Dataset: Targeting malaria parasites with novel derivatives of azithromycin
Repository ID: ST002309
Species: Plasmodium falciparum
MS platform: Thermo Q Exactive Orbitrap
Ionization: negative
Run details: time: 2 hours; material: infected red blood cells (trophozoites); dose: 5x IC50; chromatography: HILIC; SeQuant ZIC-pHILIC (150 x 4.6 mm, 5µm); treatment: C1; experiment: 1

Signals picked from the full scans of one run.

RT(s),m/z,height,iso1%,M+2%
773,504.860,4.8e4,-,-
775,232.094,2.7e5,5,-
776,758.767,6.7e4,-,-
776,273.121,5.4e4,-,-
776,385.112,5.0e4,-,-
777,376.866,3.5e4,-,-
778,652.817,5.9e4,-,-
779,179.056,9.7e4,-,-
779,210.081,3.9e4,-,-
780,405.096,1.3e5,-,-
780,466.956,5.7e4,-,-
780,134.048,5.1e4,-,-
780,375.869,4.6e4,-,-
780,433.970,3.9e4,-,-
782,561.930,3.7e4,-,-
783,96.988,6.0e4,-,-
784,145.062,4.7e4,-,-
784,503.825,3.4e4,-,-
785,417.858,5.6e4,-,-
785,444.247,5.3e4,-,-
785,227.167,3.9e4,-,-
786,201.088,1.2e5,-,-
786,344.878,6.9e4,-,-
787,94.981,2.3e5,-,-
787,311.892,5.7e4,-,-
788,450.842,4.8e4,-,-
788,325.904,4.2e4,-,-
789,161.057,9.2e4,-,-
790,325.116,2.3e5,-,-
790,613.299,4.1e4,-,-
791,272.173,3.5e4,-,-
792,291.896,7.8e4,-,-
792,355.873,5.4e4,-,-
792,483.947,4.3e4,-,-
792,224.916,3.8e4,-,-
793,176.057,1.3e5,-,-
793,290.088,1.1e5,-,-
793,487.253,9.0e4,28,-
793,116.929,8.3e4,-,-
793,652.788,8.1e4,-,-
793,202.083,8.0e4,-,-
793,397.860,7.4e4,-,-
793,245.115,6.6e4,-,-
793,589.912,5.5e4,-,-
793,533.254,5.1e4,-,-
793,326.119,4.2e4,-,-
793,277.145,3.6e4,-,-
795,599.834,3.9e4,-,-
796,246.062,1.5e5,8,-
796,320.903,4.0e4,-,-
796,350.870,3.6e4,-,-
797,288.157,7.9e4,-,-
797,364.874,6.3e4,-,-
797,408.856,4.9e4,-,-
797,373.885,4.4e4,-,-
797,611.956,4.1e4,-,-
799,416.842,5.8e4,-,-
799,310.878,3.6e4,-,-
800,268.105,9.1e4,-,-
800,436.844,5.1e4,-,-
800,372.113,4.6e4,-,-
801,172.036,6.5e4,-,-
801,417.976,4.1e4,-,-
802,500.819,4.9e4,-,-
802,131.046,3.8e4,-,-
803,328.149,7.9e4,-,-
803,516.331,6.8e4,-,-
804,191.068,2.0e5,10,14
804,531.256,5.7e4,-,-
804,306.141,4.3e4,-,-
804,478.078,3.4e4,-,-
805,377.983,6.5e4,-,-
805,356.046,4.8e4,-,-
805,165.040,4.8e4,-,-
805,459.418,4.0e4,-,-
805,244.906,3.7e4,-,-
805,412.106,3.4e4,-,-
806,96.970,1.5e5,-,-
806,328.879,4.9e4,-,-
806,222.915,4.5e4,-,-
806,342.462,3.8e4,-,-
807,229.102,7.5e4,-,-
807,373.449,6.6e4,-,-
807,345.080,6.0e4,-,-
807,156.943,5.7e4,-,-
807,562.469,4.9e4,-,-
807,430.013,4.8e4,-,-
807,290.074,4.4e4,-,-
807,394.852,4.2e4,-,-
807,505.992,3.9e4,-,-
807,266.149,3.7e4,-,-
808,406.435,7.7e4,-,-
808,353.453,7.0e4,-,-
808,300.471,6.3e4,-,-
808,584.453,6.0e4,55,-
808,615.455,5.9e4,-,-
808,204.914,4.2e4,-,-
808,426.432,4.2e4,-,-
808,481.240,3.9e4,-,-
808,604.464,3.6e4,-,-
809,495.984,8.5e4,-,-
809,542.464,8.0e4,-,-
809,143.035,7.1e4,-,-
809,626.446,5.7e4,40,-
809,517.967,4.9e4,-,-
809,320.467,4.7e4,-,-
809,489.983,4.3e4,-,-
809,721.420,3.7e4,-,-
810,368.038,2.7e5,-,-
810,489.481,1.7e5,-,-
810,436.499,1.1e5,42,-
810,520.482,1.1e5,35,-
810,390.020,1.0e5,-,-
810,768.043,9.7e4,27,-
810,500.471,6.9e4,-,-
810,509.490,6.0e4,36,-
810,573.464,5.0e4,-,-
810,668.437,4.5e4,-,-
810,637.436,4.2e4,-,-
810,478.490,2.4e5,34,-
810,123.902,1.4e5,-,-
810,467.500,1.4e5,42,-
810,531.472,1.2e5,38,-
810,125.900,9.4e4,-,-
810,134.047,7.3e4,-,-
810,914.023,7.1e4,-,-
810,892.041,4.6e4,-,-
810,380.192,4.5e4,-,-
810,122.033,3.7e4,-,-
811,286.891,1.1e5,-,-
811,852.023,1.0e5,28,-
811,551.483,5.6e4,-,-
811,568.041,5.1e4,-,-
811,425.508,5.0e4,-,-
811,157.051,4.0e4,-,-
811,427.494,4.0e4,-,-
811,841.033,3.8e4,-,-
811,486.476,3.7e4,-,-
811,728.048,3.6e4,-,-
812,830.042,1.8e5,26,-
812,788.051,9.8e4,-,-
812,447.490,4.5e4,-,-
812,936.006,3.8e4,-,-
813,746.057,2.4e5,29,-
813,799.043,6.1e4,-,-
813,549.460,5.9e4,22,-
813,465.479,4.3e4,33,-
813,392.855,4.2e4,-,-
813,584.019,4.0e4,-,-
813,788.551,4.0e4,-,-
813,360.153,3.7e4,-,-
813,129.019,3.7e4,-,-
813,404.014,3.6e4,-,-
814,246.898,2.0e5,-,-
814,808.061,1.2e5,23,-
814,777.059,1.0e5,59,-
814,735.069,9.9e4,-,-
814,352.862,9.1e4,-,-
814,496.478,7.6e4,-,-
814,248.895,7.0e4,-,-
814,507.469,6.6e4,46,-
814,1031.149,4.8e4,-,-
814,560.451,3.8e4,-,-
815,182.923,1.1e5,-,-
815,806.034,5.3e4,77,-
815,168.043,3.6e4,-,-
815,1009.165,3.5e4,-,-
816,706.065,1.3e5,-,-
816,259.105,6.2e4,-,-
816,753.057,5.5e4,58,-
816,454.488,4.8e4,-,-
816,804.023,4.7e4,-,-
816,288.888,4.7e4,-,-
817,180.926,3.0e5,-,-
817,1004.646,7.3e4,90,-
817,993.655,5.4e4,-,-
817,783.037,5.2e4,-,-
817,1015.638,4.2e4,-,-
817,733.059,3.5e4,-,-
818,619.995,1.6e5,25,-
818,784.034,7.0e4,-,-
818,516.231,6.1e4,-,-
818,1044.616,4.4e4,-,-
818,1055.606,3.9e4,-,-
818,165.527,3.8e4,-,-
819,92.928,1.4e5,-,-
819,762.036,4.7e4,-,-
820,742.043,2.7e5,26,34
820,782.033,1.6e5,-,-
820,662.218,1.4e5,-,-
820,158.944,1.3e5,-,-
820,238.885,1.1e5,-,-
820,140.934,9.6e4,-,-
820,1033.625,7.8e4,75,-
820,240.882,7.6e4,-,-
820,662.010,7.5e4,-,-
820,662.251,6.2e4,-,-
820,994.157,5.8e4,-,-
820,408.013,5.1e4,-,-
820,764.035,4.5e4,-,-
